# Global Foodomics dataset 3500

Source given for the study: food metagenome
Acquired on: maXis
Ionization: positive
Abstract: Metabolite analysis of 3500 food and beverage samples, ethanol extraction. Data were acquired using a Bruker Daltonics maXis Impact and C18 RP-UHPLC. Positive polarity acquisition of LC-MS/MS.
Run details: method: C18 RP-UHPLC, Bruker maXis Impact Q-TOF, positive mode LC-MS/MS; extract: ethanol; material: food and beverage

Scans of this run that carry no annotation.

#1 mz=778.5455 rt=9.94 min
# M/Z height
95.086 24
121.102 29
161.133 23
163.148 21
184.073 999
185.077 71
259.205 33
261.221 63
263.235 29
335.258 272
336.262 58
337.274 293
338.277 63
339.285 23
597.489 52
598.491 24
615.499 119
616.502 38
759.550 22
778.538 100

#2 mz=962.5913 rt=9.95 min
# M/Z height
335.258 13
681.348 62
682.349 23
683.363 50
684.366 20
799.529 16
962.592 999

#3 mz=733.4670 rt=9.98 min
# M/Z height
87.044 33
108.086 32
111.044 34
135.121 38
137.058 172
138.062 36
147.116 42
148.996 47
231.175 77
239.236 31
249.185 254
250.190 34
277.180 999
278.184 150
295.190 71
313.273 147
314.279 34
351.214 83
352.216 51
554.521 40
589.447 858
589.523 58
590.454 417
591.455 55
605.550 31
607.456 85
608.467 60
611.504 47

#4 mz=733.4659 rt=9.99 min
# M/Z height
115.074 32
117.092 39
137.059 189
147.114 37
148.998 124
166.127 32
183.045 38
203.172 42
231.175 99
239.237 39
249.185 115
250.188 32
277.181 777
278.184 171
279.189 47
295.193 48
308.295 48
313.273 119
314.279 34
351.218 103
589.448 999
589.514 104
590.449 318
591.452 65
607.461 84
608.467 42
611.439 47
611.505 55

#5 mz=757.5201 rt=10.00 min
# M/Z height
109.099 40
124.998 44
137.063 56
148.998 66
183.041 46
184.074 999
185.073 47
263.235 57
277.181 146
335.260 51
337.168 60
499.193 40
531.413 58
532.405 58
571.441 58
575.505 103
576.505 40
613.441 71
615.466 70
616.465 72
629.441 461
630.445 226
631.451 86
631.570 175
632.567 86
633.414 114
755.449 663
757.520 506

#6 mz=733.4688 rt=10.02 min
# M/Z height
109.101 54
121.100 40
137.059 242
148.997 136
149.091 40
155.007 50
183.042 55
203.056 40
231.178 107
249.185 236
250.184 51
277.181 999
278.182 200
295.192 88
308.294 108
313.278 136
314.283 39
351.220 118
587.464 43
589.448 915
589.518 137
590.455 478
590.531 85
591.454 124
604.536 40
605.564 49
607.458 139
611.434 172

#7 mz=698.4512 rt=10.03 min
# M/Z height
81.070 35
95.086 42
97.103 37
98.983 29
109.103 70
121.102 37
123.116 38
155.008 39
183.044 74
189.168 31
203.053 31
239.237 89
263.233 84
313.275 113
337.274 119
338.280 29
575.506 999
576.399 30
576.509 331
577.508 39
597.479 65
598.495 28
599.507 79
601.523 73
602.522 31
603.530 31
695.458 44
698.449 250

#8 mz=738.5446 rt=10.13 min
# M/Z height
107.086 9
121.101 14
123.117 12
135.116 11
148.997 12
149.132 9
161.133 9
263.238 16
277.179 10
304.266 12
306.279 17
335.259 13
337.270 10
597.488 429
598.492 183
599.492 37
611.438 10
611.502 13
738.550 999

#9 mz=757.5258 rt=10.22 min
# M/Z height
95.086 121
123.121 72
183.040 78
184.074 999
185.078 50
257.197 51
263.238 55
280.258 52
298.276 51
313.272 82
314.279 66
335.258 156
336.258 59
337.104 67
337.176 61
387.264 63
575.507 295
580.530 151
628.466 83
629.468 55
630.443 91
631.420 59
631.570 346
632.576 163
633.453 62
754.535 56
755.453 521
757.516 83

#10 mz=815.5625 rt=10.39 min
# M/Z height
117.093 26
184.073 413
186.123 22
389.255 36
447.292 31
563.382 25
592.494 38
631.567 30
687.627 23
737.509 24
813.497 29
815.562 999

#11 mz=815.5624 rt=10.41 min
# M/Z height
184.073 470
185.078 40
631.547 42
673.612 40
759.523 36
813.509 56
815.563 999

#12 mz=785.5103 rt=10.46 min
# M/Z height
87.044 25
184.043 15
184.073 294
185.067 16
200.116 15
263.238 23
277.181 17
533.326 17
575.514 32
599.513 32
601.516 19
611.440 31
762.519 21
763.003 15
763.514 19
785.514 999

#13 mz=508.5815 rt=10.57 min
# M/Z height
492.552 21
508.582 999

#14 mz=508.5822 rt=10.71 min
# M/Z height
505.515 47
508.582 999

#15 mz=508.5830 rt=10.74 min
# M/Z height
506.520 36
508.583 999

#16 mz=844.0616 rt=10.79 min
# M/Z height
87.045 21
417.248 21
475.294 37
533.326 23
599.501 15
649.416 32
707.454 32
844.057 999

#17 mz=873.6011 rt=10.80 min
# M/Z height
117.088 22
157.125 20
184.074 20
331.212 18
389.252 36
447.288 21
505.333 25
563.385 23
679.461 25
795.535 21
873.604 999

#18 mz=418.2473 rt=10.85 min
# M/Z height
123.082 38
150.067 210
151.075 999
152.079 220
163.079 35
166.985 38
177.088 47
185.009 40
189.008 58
191.105 171
192.112 43
416.366 367

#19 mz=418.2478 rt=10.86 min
# M/Z height
122.074 21
150.067 188
151.075 999
152.080 129
177.091 52
191.106 179
416.365 212

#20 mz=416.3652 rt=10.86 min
# M/Z height
123.082 24
150.068 167
151.075 999
152.081 114
164.083 31
177.091 98
191.107 182
192.111 27
205.123 37
416.366 310

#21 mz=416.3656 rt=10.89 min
# M/Z height
122.073 25
123.082 31
150.067 131
151.075 999
152.082 93
164.081 31
177.092 75
191.107 187
192.114 22
416.362 211

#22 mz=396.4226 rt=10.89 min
# M/Z height
144.139 128
396.420 999

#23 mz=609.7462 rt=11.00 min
# M/Z height
203.049 58
447.295 62
607.523 69
609.747 999

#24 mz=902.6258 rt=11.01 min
# M/Z height
157.103 41
563.380 34
621.414 31
679.465 36
737.510 38
853.574 24
902.626 999

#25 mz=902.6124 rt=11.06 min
# M/Z height
505.335 39
621.419 34
737.501 32
899.624 38
902.622 999

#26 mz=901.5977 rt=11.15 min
# M/Z height
87.046 21
175.133 15
359.204 18
417.244 26
475.290 39
533.327 44
591.367 35
649.415 26
707.458 48
708.481 23
765.479 22
823.534 17
878.593 16
899.109 16
899.639 29
901.598 999

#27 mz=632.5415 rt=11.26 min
# M/Z height
309.104 40
335.260 44
337.279 102
360.326 47
398.377 48
614.542 84
628.761 134
629.094 999
629.427 794
629.585 60
629.764 303
630.103 116
630.552 58
632.547 54

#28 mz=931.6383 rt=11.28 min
# M/Z height
99.081 48
117.092 23
157.106 22
417.244 33
533.319 25
591.370 30
649.417 29
707.457 24
765.509 27
767.523 20
823.546 25
881.584 23
928.130 22
931.633 999

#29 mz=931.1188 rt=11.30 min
# M/Z height
99.081 18
117.090 20
157.122 18
200.117 14
203.118 14
235.160 14
475.291 17
533.328 23
534.328 14
649.419 20
707.463 27
708.457 15
765.504 19
881.585 17
928.136 36
928.632 17
931.122 999

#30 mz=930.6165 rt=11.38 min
# M/Z height
99.081 52
200.122 36
417.242 32
475.282 57
577.526 31
591.368 32
765.494 38
928.116 31
930.621 999

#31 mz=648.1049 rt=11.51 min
# M/Z height
115.964 14
117.092 14
337.100 23
351.221 14
380.243 14
409.273 13
438.289 13
447.283 19
481.308 13
505.334 13
525.353 12
554.377 13
563.370 12
621.404 14
632.082 13
632.420 18
646.433 15
648.106 999

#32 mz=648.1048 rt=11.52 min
# M/Z height
331.211 15
337.105 25
389.251 14
409.269 17
409.771 12
438.291 21
438.798 13
447.290 21
467.307 17
496.321 14
505.333 14
554.377 12
632.419 25
632.749 21
648.107 999

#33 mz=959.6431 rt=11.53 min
# M/Z height
261.170 20
475.291 20
533.330 25
707.466 23
765.503 31
795.527 21
937.134 21
957.159 21
959.640 999

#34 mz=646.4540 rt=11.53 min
# M/Z height
389.253 999
467.311 727
505.346 806
525.380 701
621.417 798
632.096 964
632.427 727

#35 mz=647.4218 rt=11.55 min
# M/Z height
233.174 64
337.109 78
380.249 61
447.293 80
505.329 68
632.418 65
647.424 999

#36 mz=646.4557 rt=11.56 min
# M/Z height
337.105 990
371.241 680
389.251 930
447.295 999

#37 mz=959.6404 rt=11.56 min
# M/Z height
87.046 49
389.256 36
417.246 52
475.285 37
649.413 36
957.164 36
959.640 999

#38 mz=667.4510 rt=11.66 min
# M/Z height
613.479 91
667.450 999

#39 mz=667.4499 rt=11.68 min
# M/Z height
80.948 25
389.243 29
438.285 25
467.817 20
652.097 26
667.450 999

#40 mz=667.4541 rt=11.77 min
# M/Z height
438.299 19
438.788 16
447.274 14
467.309 15
467.814 13
505.337 15
525.353 16
539.349 14
554.379 15
568.379 11
621.417 12
651.432 19
651.767 17
667.450 999

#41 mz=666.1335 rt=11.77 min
# M/Z height
380.252 524
409.270 416
438.286 589
467.306 529
467.807 621
510.566 491
551.331 680
563.375 432
621.425 610
651.433 437
651.770 999
663.451 578

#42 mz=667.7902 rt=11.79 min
# M/Z height
400.257 12
409.262 14
440.208 21
447.296 29
467.308 13
495.269 14
496.275 21
609.386 12
646.424 15
651.775 12
652.104 12
665.476 12
667.788 999

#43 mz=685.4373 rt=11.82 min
# M/Z height
685.437 999

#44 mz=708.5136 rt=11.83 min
# M/Z height
439.207 94
440.216 36
495.267 581
496.269 222
497.269 42
551.330 947
552.330 385
553.330 62
607.391 999
608.394 423
609.397 107
663.306 27
663.454 904
664.457 434
665.463 113
666.459 26
687.479 60
688.492 24
705.458 21
705.808 24
708.517 37

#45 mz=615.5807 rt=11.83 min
# M/Z height
615.581 999

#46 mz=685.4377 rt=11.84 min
# M/Z height
685.438 999

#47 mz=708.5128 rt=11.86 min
# M/Z height
439.204 52
440.204 51
495.266 581
496.272 209
497.282 36
551.330 999
552.257 23
552.333 344
553.336 76
607.393 961
608.396 387
609.399 71
610.408 26
663.454 871
664.371 28
664.460 399
665.459 72
687.482 34
705.801 25
706.486 23

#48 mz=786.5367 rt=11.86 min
# M/Z height
122.066 22
123.092 146
124.087 999
125.082 477
126.076 33
127.086 30
495.267 122
551.330 171
552.330 56
607.392 175
608.392 75
609.394 28
610.414 26
663.453 166
664.457 85
665.465 24
783.462 27
783.883 46
784.215 31

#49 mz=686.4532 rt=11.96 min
# M/Z height
423.267 36
559.518 44
670.779 65
671.130 34
671.450 34
686.450 999

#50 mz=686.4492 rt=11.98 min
# M/Z height
559.528 27
597.407 23
615.487 46
616.501 39
670.759 23
671.119 63
671.448 25
671.787 28
672.119 23
683.439 21
686.453 999

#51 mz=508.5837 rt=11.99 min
# M/Z height
505.343 52
508.581 999
